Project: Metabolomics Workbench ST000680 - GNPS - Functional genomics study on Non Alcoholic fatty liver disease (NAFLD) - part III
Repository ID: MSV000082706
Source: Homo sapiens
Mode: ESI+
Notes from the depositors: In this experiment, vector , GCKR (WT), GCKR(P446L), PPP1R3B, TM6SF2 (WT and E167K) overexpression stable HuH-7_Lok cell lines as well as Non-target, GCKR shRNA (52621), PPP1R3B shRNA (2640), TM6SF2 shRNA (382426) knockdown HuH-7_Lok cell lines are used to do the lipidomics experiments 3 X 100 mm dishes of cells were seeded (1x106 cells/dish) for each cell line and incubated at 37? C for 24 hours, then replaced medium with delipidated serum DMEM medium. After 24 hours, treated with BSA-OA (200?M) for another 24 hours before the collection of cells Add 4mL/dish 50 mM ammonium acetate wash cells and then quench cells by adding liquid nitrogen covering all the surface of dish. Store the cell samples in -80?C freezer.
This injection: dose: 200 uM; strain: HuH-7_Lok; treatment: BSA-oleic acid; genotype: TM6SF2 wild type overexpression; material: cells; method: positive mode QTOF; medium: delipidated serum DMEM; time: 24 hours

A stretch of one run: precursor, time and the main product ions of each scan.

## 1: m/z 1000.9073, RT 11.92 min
# tall [above 50% of base peak]
701.6219 1000.9056
# medium [10-50%]
649.5965
# short [below 10%]
369.3471 595.5386 621.5656 623.5756 647.5645 673.5942 675.6257 677.6152 727.6951 879.7621 983.8893

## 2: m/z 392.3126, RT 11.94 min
# tall [above 50% of base peak]
149.0225 150.0260
# medium [10-50%]
167.0337
# short [below 10%]
57.0716 71.0864 113.1332 168.0370 262.1511 279.1615 280.1587

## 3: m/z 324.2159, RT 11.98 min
# tall [above 50% of base peak]
324.2178
# medium [10-50%]
149.0230 205.0819 279.1556
# short [below 10%]
80.9473 84.0857 101.0548 225.1458 247.2346

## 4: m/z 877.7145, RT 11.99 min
# tall [above 50% of base peak]
577.5225 578.5234
# medium [10-50%]
603.5328 604.5388 877.7097
# short [below 10%]
575.5098 576.5076 605.5544 606.5496 860.7940

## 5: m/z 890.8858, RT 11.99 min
# tall [above 50% of base peak]
591.5314 617.6226
# medium [10-50%]
577.5221 591.6047 603.5319
# short [below 10%]
563.5265 565.5023 590.5341 593.5409 604.5353 605.5452 617.5518 619.5336 619.6307 887.9908

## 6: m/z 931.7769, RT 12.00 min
# tall [above 50% of base peak]
931.7778
# medium [10-50%]
632.5674
# short [below 10%]
339.2939 576.5029 603.5328 604.5415 605.5443 606.5536 627.5349 629.5532 630.5494 630.5837 631.5646 649.5247 649.5634 649.6555 658.5849 660.5931 675.6609 914.8118 914.8358 928.7695

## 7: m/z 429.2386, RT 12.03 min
# tall [above 50% of base peak]
429.2395
# medium [10-50%]
383.3395
# short [below 10%]
59.0659 88.1133 102.1232 102.1353 103.1362 142.0809 177.0806 191.1056 217.1647 242.9522 300.8707 324.9711 341.0157 368.8685 368.9728 369.3519 383.3160 411.3158

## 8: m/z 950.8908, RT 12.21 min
# tall [above 50% of base peak]
649.5911 651.6090 950.8906
# medium [10-50%]
623.5774
# short [below 10%]
367.3353 369.3534 565.5206 595.5490 627.5404 677.6256 933.8411

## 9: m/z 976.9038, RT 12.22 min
# tall [above 50% of base peak]
976.9020
# medium [10-50%]
649.5898 677.6229
# short [below 10%]
367.3373 369.3492 621.5580 623.5779 651.6069 675.6051 703.6380 959.8558

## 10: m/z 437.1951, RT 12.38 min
# tall [above 50% of base peak]
377.1272 437.1914
# medium [10-50%]
88.1127 217.0533 261.0463
# short [below 10%]
149.0235 150.0275 160.9911 218.0554 235.0662 262.0508 270.9570 301.1489 350.3572 376.8676 377.1955 378.1355 379.2909 392.2700 392.2946 395.1476 418.9380

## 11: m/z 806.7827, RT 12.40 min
# tall [above 50% of base peak]
369.3516 806.7755
# short [below 10%]
184.0742 507.4460 535.4838 623.4979 747.4981 789.7374 789.7747
